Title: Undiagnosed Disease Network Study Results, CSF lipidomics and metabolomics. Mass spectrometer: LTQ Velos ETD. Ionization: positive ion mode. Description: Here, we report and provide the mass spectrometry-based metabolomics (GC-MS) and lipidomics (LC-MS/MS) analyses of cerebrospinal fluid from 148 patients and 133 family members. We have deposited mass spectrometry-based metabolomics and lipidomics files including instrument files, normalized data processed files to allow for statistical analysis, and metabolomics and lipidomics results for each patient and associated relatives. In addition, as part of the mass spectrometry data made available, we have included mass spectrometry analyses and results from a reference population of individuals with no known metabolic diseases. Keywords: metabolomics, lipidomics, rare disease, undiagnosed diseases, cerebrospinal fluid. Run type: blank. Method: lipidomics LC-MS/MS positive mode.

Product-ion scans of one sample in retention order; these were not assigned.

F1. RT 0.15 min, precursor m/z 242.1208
224.2392 100
182.0754 79
196.1971 34
200.1188 30
87.9621 20
164.9949 14
167.8352 13
198.7874 13
157.0840 12
213.9281 11

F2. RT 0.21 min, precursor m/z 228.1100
193.2227 100
211.1909 68
169.1868 27
182.1389 12
168.1575 11
200.1680 11
164.9530 9
186.1577 8
170.0305 7
108.0151 4

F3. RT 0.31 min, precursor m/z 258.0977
241.1928 100
216.9308 58
201.2368 45
184.1758 33
198.0664 26
248.9263 26
198.8988 24
183.1112 22
168.0931 22
106.0166 19

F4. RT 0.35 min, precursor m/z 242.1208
224.1544 100
182.1453 87
225.2429 47
206.0947 41
81.0609 36
183.2082 24
208.1862 14
214.7838 13
178.1795 12
153.2004 9

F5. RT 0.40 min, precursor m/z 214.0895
88.0952 100
170.1736 71
155.1864 59
158.0389 57
173.0889 50
86.1162 41
126.0155 38
153.9496 29
95.0410 22
199.1878 20

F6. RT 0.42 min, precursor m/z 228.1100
193.1859 100
211.1720 74
175.1644 57
210.2249 44
164.9967 30
128.8760 22
169.0919 19
168.2012 16
147.1889 15
119.0992 14

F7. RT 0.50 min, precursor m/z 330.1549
330.1529 100
186.0810 17
312.3691 8
245.0914 4
207.0643 4
145.0793 4
270.1513 4
258.1095 3
294.0366 3
211.0168 3

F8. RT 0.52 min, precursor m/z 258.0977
240.1449 100
199.1935 37
186.2006 28
239.0410 25
168.1916 24
214.8804 20
160.0425 20
234.9743 17
216.9537 12
197.0252 12

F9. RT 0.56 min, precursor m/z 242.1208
225.1342 100
224.2197 57
182.0460 45
81.0781 26
197.9492 22
199.9655 19
136.1256 15
183.0082 15
207.2569 14
212.0157 13

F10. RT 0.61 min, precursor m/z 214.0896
158.0574 100
185.0559 51
173.0909 46
211.1861 27
178.9740 26
170.2107 14
98.9860 10
132.0686 8

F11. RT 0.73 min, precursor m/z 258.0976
241.1555 100
240.0438 83
198.9188 36
216.0368 31
201.2258 30
173.0513 24
186.1989 23
215.1782 21
199.9176 20
216.9417 19

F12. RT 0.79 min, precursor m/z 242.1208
224.1678 100
182.1703 33
81.0061 31
196.2307 27
198.0108 18
183.0616 17
157.1405 16
181.0419 12
225.0982 12
206.1618 12

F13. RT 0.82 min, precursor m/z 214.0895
196.0457 100
197.1703 99
173.0335 49
155.1512 39
157.0931 28
89.1188 20
179.1162 20
161.1821 18
170.0422 15
180.2272 12

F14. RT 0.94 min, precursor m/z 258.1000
241.1071 100
216.0035 59
240.2031 57
215.2082 34
198.1637 25
141.1020 21
199.9407 20
222.0750 18
241.9786 16
217.0478 15

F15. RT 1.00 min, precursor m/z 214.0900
197.2419 100
196.0654 35
157.9940 29
142.1351 19
168.1434 19
157.1073 16
179.1634 15
172.2020 13
97.1336 12
81.0016 12

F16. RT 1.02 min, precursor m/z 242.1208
182.0623 100
224.1847 90
81.1112 38
196.0750 37
225.2086 33
181.0488 25
206.2102 19
142.0117 18
157.0930 16
195.1023 14

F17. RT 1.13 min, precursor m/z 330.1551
186.1085 100
312.0530 98
313.1272 44
272.0308 40
244.9840 36
270.0211 36
273.0590 29
270.9495 22
205.0715 14
267.1829 14

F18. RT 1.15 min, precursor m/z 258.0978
241.1305 100
240.1007 85
198.0544 41
186.0659 26
214.9831 20
168.1140 17
124.0255 17
217.1677 15
216.0610 15
99.1206 13

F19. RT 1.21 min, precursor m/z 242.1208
224.1669 100
182.1239 79
200.0612 76
225.1796 43
170.2064 39
200.9674 38
80.9995 34
156.9099 25
142.0754 24
206.9745 22

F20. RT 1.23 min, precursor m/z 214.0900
196.1607 100
197.2251 96
155.0454 34
139.1445 31
141.1048 24
173.0521 21
156.1347 16
157.0328 16
69.9357 15
101.0889 14

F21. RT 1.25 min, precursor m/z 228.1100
211.1173 100
210.0722 54
193.1925 52
170.2200 20
169.1552 20
165.0680 15
192.2109 12
182.1188 11
187.0228 10
126.9653 8

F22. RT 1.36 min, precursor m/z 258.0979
241.2798 100
240.0910 86
217.0993 77
216.1630 49
198.9025 33
186.1872 21
220.0905 21
147.1931 19
226.1367 18
196.9355 14

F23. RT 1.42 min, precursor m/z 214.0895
197.2209 100
157.9965 62
180.2004 48
172.0681 46
173.0428 31
179.0225 28
81.0707 22
193.0632 22
154.0126 18
157.1248 18

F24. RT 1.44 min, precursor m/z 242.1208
224.1653 100
225.1840 32
81.0346 29
183.0822 17
199.9535 14
201.1160 13
179.2093 6
138.0838 6
207.1336 6
210.1968 5

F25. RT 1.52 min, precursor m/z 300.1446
300.1471 100
282.2807 13
283.2831 12
255.9221 2
214.9883 2
240.1454 2
270.0930 2
242.2571 2
258.1337 1
241.1197 1

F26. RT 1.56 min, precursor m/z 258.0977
241.1556 100
239.9249 82
215.7627 38
198.1108 18
250.1104 16
216.9578 16
239.1214 15
170.1876 13
214.0664 13
95.0596 13

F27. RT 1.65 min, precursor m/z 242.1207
225.2720 100
197.9836 54
182.0090 48
200.1575 39
142.1328 36
183.1044 32
138.1356 30
140.9688 17
81.0601 16
156.0322 14

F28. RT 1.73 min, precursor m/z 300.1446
283.0893 100
282.1846 56
241.0277 24
210.1094 12
200.1522 9
258.8938 9
182.1572 9
243.0951 8
240.2571 8
212.1743 8

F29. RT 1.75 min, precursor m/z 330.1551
186.0188 100
312.2841 67
270.2201 57
313.1730 48
207.0648 45
272.2031 44
271.0050 41
244.9870 40
288.9446 34
238.2209 28

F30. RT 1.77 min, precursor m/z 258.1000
241.0896 100
239.9172 83
216.1763 48
237.9319 36
173.1266 28
160.1566 28
235.9385 27
186.1414 25
215.1127 24
200.0108 22

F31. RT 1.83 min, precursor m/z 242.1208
224.1689 100
182.0626 75
197.9252 50
225.1227 48
182.9474 31
200.0683 27
200.9333 24
81.1014 16
154.9113 16
144.0510 15

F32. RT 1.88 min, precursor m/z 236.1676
104.0691 100
218.1647 15
171.1336 11
159.0806 6
180.0847 1
132.1535 1
208.1178 1
201.1712 1
176.9188 1
219.2332 1

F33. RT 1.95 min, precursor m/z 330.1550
186.1740 100
312.2125 79
313.2303 58
207.0548 53
285.8459 40
294.0884 38
272.1389 36
258.1937 30
245.0524 30
271.0425 28

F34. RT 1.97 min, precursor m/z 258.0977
241.1982 100
240.1725 81
199.1764 45
216.9516 31
200.9819 25
186.2128 20
183.1655 15
57.0125 12
217.9301 11
230.0015 10

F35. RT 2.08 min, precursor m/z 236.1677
104.0242 100
218.1401 16
171.1248 12
159.1392 7
55.9327 2
178.1926 2
144.1275 1
201.1382 1
191.1622 1
86.0881 1

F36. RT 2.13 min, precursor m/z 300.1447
283.2093 100
282.1319 87
265.0278 17
258.8163 16
254.1812 13
82.0063 12
272.2581 11
276.9973 10
243.1485 9
241.2522 9

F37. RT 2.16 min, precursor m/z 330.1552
312.0685 100
270.2746 60
186.1118 47
313.2121 44
272.2308 32
255.9724 26
238.2968 25
258.1405 25
268.1195 19
213.1836 15

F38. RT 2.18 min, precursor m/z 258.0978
240.2416 100
241.1929 29
200.9609 26
214.0614 19
198.0529 16
230.2534 15
216.0341 12
98.0602 12
183.1443 10
54.9097 9

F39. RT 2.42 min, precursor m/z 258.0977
241.1695 100
240.1083 66
223.1596 15
226.1056 12
217.0782 6
213.1653 5
200.1694 5
157.1919 5
68.0608 5
212.2633 5

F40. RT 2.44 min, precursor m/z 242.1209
224.1136 100
225.1184 47
206.1494 24
182.1785 23
200.1344 18
196.1252 10
214.0689 8
142.1725 8
184.1408 7
198.0388 7

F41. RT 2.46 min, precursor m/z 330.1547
312.1618 100
313.1176 80
186.0848 72
270.2247 52
245.0068 31
207.1335 26
295.1110 23
263.2035 22
238.1775 19
256.3230 18

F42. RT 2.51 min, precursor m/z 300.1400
283.1988 100
282.1609 63
256.1270 18
240.9843 17
239.2337 15
245.0013 11
157.0537 11
243.2463 10
166.1765 6
199.1510 5

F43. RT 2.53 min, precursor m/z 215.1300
197.1330 100
141.1743 56
179.1818 34
155.0830 22
169.1462 20
95.1192 16
183.1540 14
187.1338 13
198.1566 10
156.9507 10

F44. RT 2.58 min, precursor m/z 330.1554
330.1555 100
186.0583 12
145.1046 7
271.1160 1
258.0979 1
128.9536 1

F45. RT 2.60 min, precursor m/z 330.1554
313.1992 100
312.1714 90
244.8921 65
186.1396 51
207.1235 40
248.0854 36
263.1900 32
270.2643 31
273.1059 27
298.1901 25

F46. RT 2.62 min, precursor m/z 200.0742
182.1617 100
183.1173 28
168.1436 15
142.1322 9
156.1299 6
72.0189 4
140.1517 4
181.1279 3
158.1354 3
70.9350 3

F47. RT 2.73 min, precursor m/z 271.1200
171.0109 100
253.1517 70
239.0455 42
197.1627 36
123.0381 24
211.1809 22
178.9637 20
111.0911 18
213.1928 18
212.0032 17

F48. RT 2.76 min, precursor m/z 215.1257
197.0668 100
179.0685 33
155.0988 31
158.0843 26
141.1298 21
169.2119 15
109.1149 15
185.1656 13
183.1358 9
180.1644 9

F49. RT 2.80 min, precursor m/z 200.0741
182.0384 100
183.0968 43
165.0951 28
155.1885 23
158.9472 22
140.1412 18
154.1646 13
123.1631 11
157.2002 11
156.1472 9

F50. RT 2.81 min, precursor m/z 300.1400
282.2370 100
283.2002 75
242.2167 27
219.0457 14
254.1797 14
241.0903 11
240.1817 11
214.9561 10
268.1683 9
236.8495 8

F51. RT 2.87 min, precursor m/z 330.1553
330.1601 100
312.2160 11
186.0047 9
244.9588 9
313.2114 6
294.1309 5
270.2462 5
271.0909 3
258.2227 3
145.1089 3

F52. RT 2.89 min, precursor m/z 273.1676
273.1692 100
255.0586 65
215.0029 30
256.0598 30
231.0941 27
227.0981 23
241.1616 22
129.1315 22
117.0588 16
240.1699 16

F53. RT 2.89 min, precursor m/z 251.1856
227.9254 100
237.9209 78
117.0911 53
128.9536 37
144.9275 35
123.0807 26
233.1517 20
173.1320 20
209.1323 15
210.1318 14

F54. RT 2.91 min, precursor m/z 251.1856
175.1773 100
117.0300 83
233.2391 66
58.9877 42
193.1713 15
215.1955 11
191.0440 9
205.1387 7
209.1754 7
123.0707 6

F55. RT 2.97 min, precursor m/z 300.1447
300.1479 100
203.0875 43
283.1889 16
282.0676 12
240.1694 5
215.0347 3
242.0785 2
200.2485 2
168.1203 2
256.1779 2

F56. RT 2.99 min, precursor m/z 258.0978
241.1851 100
183.1817 19
198.2403 19
230.2281 17
223.1478 16
172.9940 14
168.1637 14
216.0754 13
226.1597 13
214.0693 12

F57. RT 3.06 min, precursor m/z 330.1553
312.1848 100
186.1264 56
313.0929 43
245.0525 33
295.0818 16
255.2181 16
145.1724 14
259.1596 13
287.0710 12
187.1733 12

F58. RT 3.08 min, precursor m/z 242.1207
225.1608 100
224.0666 81
182.1160 58
81.0746 46
183.0298 37
201.0969 36
130.0811 26
214.1816 25
127.0417 16
168.0095 16

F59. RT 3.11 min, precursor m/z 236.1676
104.0605 100
218.1015 18
171.0504 14
159.0243 12
208.1231 3
176.0460 2
219.1700 2
189.1496 2
201.2310 1
195.0100 1

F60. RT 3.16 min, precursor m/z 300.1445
283.0649 100
282.0646 83
241.0249 25
214.8946 11
242.1026 11
256.0266 10
162.0671 9
237.0263 9
258.0221 8
211.2494 6

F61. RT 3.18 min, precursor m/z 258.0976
240.9911 100
240.1014 31
198.1333 22
216.9224 21
212.1922 17
214.1852 12
222.9307 10
171.1721 8
199.1667 6
230.1227 6

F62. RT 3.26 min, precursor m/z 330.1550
312.3103 100
270.0472 64
313.1956 57
186.0885 52
253.0960 39
207.1862 33
254.0723 25
145.0954 23
252.0313 22
256.2839 18

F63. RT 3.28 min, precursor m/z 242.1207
186.0846 100
224.1172 57
225.2324 25
182.0991 22
206.0850 17
168.1273 16
197.9911 16
80.9956 8
200.9023 7
199.0492 7

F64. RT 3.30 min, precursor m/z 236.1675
104.0309 100
218.1123 23
171.1493 12
159.0745 4
177.1665 2
219.0055 2
180.2163 2
176.1057 2
194.8745 2
190.1877 1

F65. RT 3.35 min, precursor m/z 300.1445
300.1435 100
283.2737 13
281.9992 13
242.1683 8
241.1022 5
215.0833 4
239.7554 3
168.0553 2
257.9120 2
255.7326 1

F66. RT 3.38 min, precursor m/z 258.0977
241.2443 100
240.0677 73
216.9755 18
197.9553 17
229.1619 14
212.0223 14
199.1628 14
214.9345 12
200.2058 12
119.0823 12

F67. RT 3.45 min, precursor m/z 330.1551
270.1312 100
312.0970 91
254.0312 82
186.1332 77
313.1259 72
252.9639 42
211.1467 37
244.9611 34
252.0898 33
198.2353 28

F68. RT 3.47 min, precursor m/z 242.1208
224.1927 100
182.1404 58
200.1403 51
214.0845 45
207.1865 42
225.2533 32
81.0417 29
201.1155 24
183.0949 18
198.0852 17

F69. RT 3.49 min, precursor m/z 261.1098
243.2121 100
201.1474 38
244.0824 19
203.1038 18
233.1535 16
216.9507 15
215.1588 14
164.9963 13
251.7666 11
129.1613 10

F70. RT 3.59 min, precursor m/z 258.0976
241.2067 100
240.3051 97
181.2054 32
152.1835 28
230.1122 25
226.2642 22
198.1432 20
216.1803 20
199.0956 18
199.8639 15

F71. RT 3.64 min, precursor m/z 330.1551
330.1520 100
254.0005 19
270.1996 15
253.1186 13
186.1243 11
252.0284 9
313.2498 8
312.3542 6
311.7018 6
245.0204 5

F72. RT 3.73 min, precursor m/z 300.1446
282.1059 100
283.1558 84
241.0681 26
214.9393 20
264.2731 19
242.1460 14
268.2708 13
194.1215 12
253.0557 11
259.0350 10

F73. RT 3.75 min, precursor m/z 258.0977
241.2062 100
240.2032 67
226.2007 26
184.1530 23
199.0021 21
208.1721 18
199.8679 15
197.8427 14
155.1277 13
218.0873 13

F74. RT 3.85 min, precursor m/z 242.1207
224.1312 100
181.8760 77
225.1969 41
233.8306 18
183.0233 17
140.1157 17
201.0191 14
81.0243 13
207.1569 12
184.0799 11

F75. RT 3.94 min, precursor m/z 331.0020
186.0582 100
145.1045 62
98.9840 45
258.0982 10
176.9893 9
187.0613 7

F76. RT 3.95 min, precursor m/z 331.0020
252.9545 100
254.9658 63
176.9600 14
313.0797 11
270.8209 6
175.0473 4
186.2154 4
314.2404 3
272.7447 3
251.8643 3

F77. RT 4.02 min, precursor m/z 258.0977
241.1668 100
240.1409 63
197.8360 32
202.1127 20
230.2440 13
212.0146 13
215.8344 10
226.1509 9
186.0940 9
223.2363 9

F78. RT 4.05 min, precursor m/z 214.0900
196.0935 100
157.8942 83
197.0586 46
135.0014 21
179.1516 19
140.0506 17
122.9982 16
186.1978 16
191.0424 15
173.0109 14

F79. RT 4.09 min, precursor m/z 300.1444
283.1743 100
282.1240 59
242.2907 26
199.1666 21
210.0505 16
214.9419 16
264.2946 14
232.1629 14
240.0794 13
255.2186 12

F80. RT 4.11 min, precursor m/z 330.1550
257.0843 100
270.2379 88
186.0064 58
271.0090 47
313.2150 43
311.6713 21
207.2632 20
268.3009 18
273.0827 18
293.8334 15

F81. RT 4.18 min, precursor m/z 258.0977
240.1595 100
241.1487 85
239.1153 37
216.9140 35
198.2212 30
223.2121 27
168.2029 21
226.1334 18
214.8560 16
230.1650 16

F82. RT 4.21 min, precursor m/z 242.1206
224.1146 100
182.0628 76
225.0816 58
196.1123 44
81.0804 35
200.0574 33
214.2706 24
206.1195 19
127.0702 19
184.0801 18

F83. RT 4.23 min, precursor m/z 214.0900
158.0229 100
197.1235 48
196.0872 47
168.1867 37
173.1149 24
93.1182 19
178.1302 19
157.0302 15
88.1036 13
172.1241 13

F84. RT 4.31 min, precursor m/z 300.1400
283.1693 100
282.2279 58
241.0042 31
239.9613 22
255.9609 13
232.2365 11
206.1624 10
153.2006 9
242.1353 9
239.0233 9

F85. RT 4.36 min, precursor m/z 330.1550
312.2099 100
270.1996 94
313.2014 76
186.1693 46
207.1945 45
257.1736 31
294.0423 25
258.1219 25
270.9894 22
145.0612 20

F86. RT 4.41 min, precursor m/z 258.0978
240.1825 100
241.2215 84
216.0646 44
81.0317 39
198.0532 29
186.0933 27
223.2728 23
198.9665 23
216.9817 21
239.0957 18

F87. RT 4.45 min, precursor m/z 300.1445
282.1895 100
283.2206 70
242.2202 29
241.0393 20
215.1365 17
258.1819 13
258.8738 10
239.2841 10
219.1069 9
194.9854 8

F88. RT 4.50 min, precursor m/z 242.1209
224.0466 100
182.0760 59
225.2018 52
183.1143 36
198.0565 27
81.0143 25
214.2744 22
142.1802 13
200.1545 11
155.9345 10

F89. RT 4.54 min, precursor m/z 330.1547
270.1638 100
185.9863 38
311.9963 37
313.1423 35
245.1021 25
270.9189 18
268.3226 15
207.1608 14
165.0579 10
256.2348 10

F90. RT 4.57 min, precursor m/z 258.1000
241.1763 100
240.1990 71
216.7959 50
158.1838 26
198.9760 16
172.9090 14
188.2140 11
102.1070 10
198.0167 9
212.1197 6

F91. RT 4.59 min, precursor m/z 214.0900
197.1711 100
196.1750 71
154.1234 61
88.0688 34
140.0117 26
179.0967 22
158.0498 20
173.0821 20
156.1366 16
168.1473 11

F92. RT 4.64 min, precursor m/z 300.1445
283.1448 100
282.1590 86
215.0438 29
242.1304 24
240.9728 18
240.1923 16
258.9904 12
212.0467 10
170.1213 9
279.9192 8

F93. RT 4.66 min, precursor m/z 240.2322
181.1883 100
222.1232 29
198.9447 26
182.1671 13
180.1273 12
136.1287 11
223.0616 10
164.1456 10
177.9972 10
195.1839 9

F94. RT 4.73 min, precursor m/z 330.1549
270.2690 100
185.9807 38
312.3638 37
313.1088 36
207.0524 31
268.2492 31
238.2318 13
287.9333 12
311.3244 11
269.1043 11

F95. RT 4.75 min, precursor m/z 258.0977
240.1706 100
241.0372 87
217.0096 14
192.1482 12
108.9936 11
216.0661 11
57.0103 10
156.1488 10
198.2255 10
222.9739 9

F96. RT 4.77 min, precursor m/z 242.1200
224.1560 100
196.2185 63
225.1033 27
182.0899 27
81.0610 21
181.1229 20
187.0750 17
183.0575 17
141.1618 12
130.1093 11

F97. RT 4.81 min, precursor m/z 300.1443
283.1836 100
282.1821 88
241.0360 29
239.9727 21
242.0069 20
214.9628 16
210.1075 13
81.0677 12
98.0584 12
254.2319 9

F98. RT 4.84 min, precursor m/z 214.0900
197.0290 100
158.0281 94
157.0512 42
173.0161 36
155.8283 32
178.1664 24
114.0592 22
172.0614 21
195.1364 18
171.2075 18

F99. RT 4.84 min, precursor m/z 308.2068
129.0731 100
171.1201 78
308.2070 24
176.1102 20
115.0937 11
143.0888 11
102.0732 8
218.1571 5
121.0283 5
133.1043 4

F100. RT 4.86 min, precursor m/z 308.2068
176.0781 100
218.1152 94
171.0939 82
129.0320 54
290.1787 17
102.1227 12
144.1411 6
291.1768 4
159.0746 4
73.0590 3
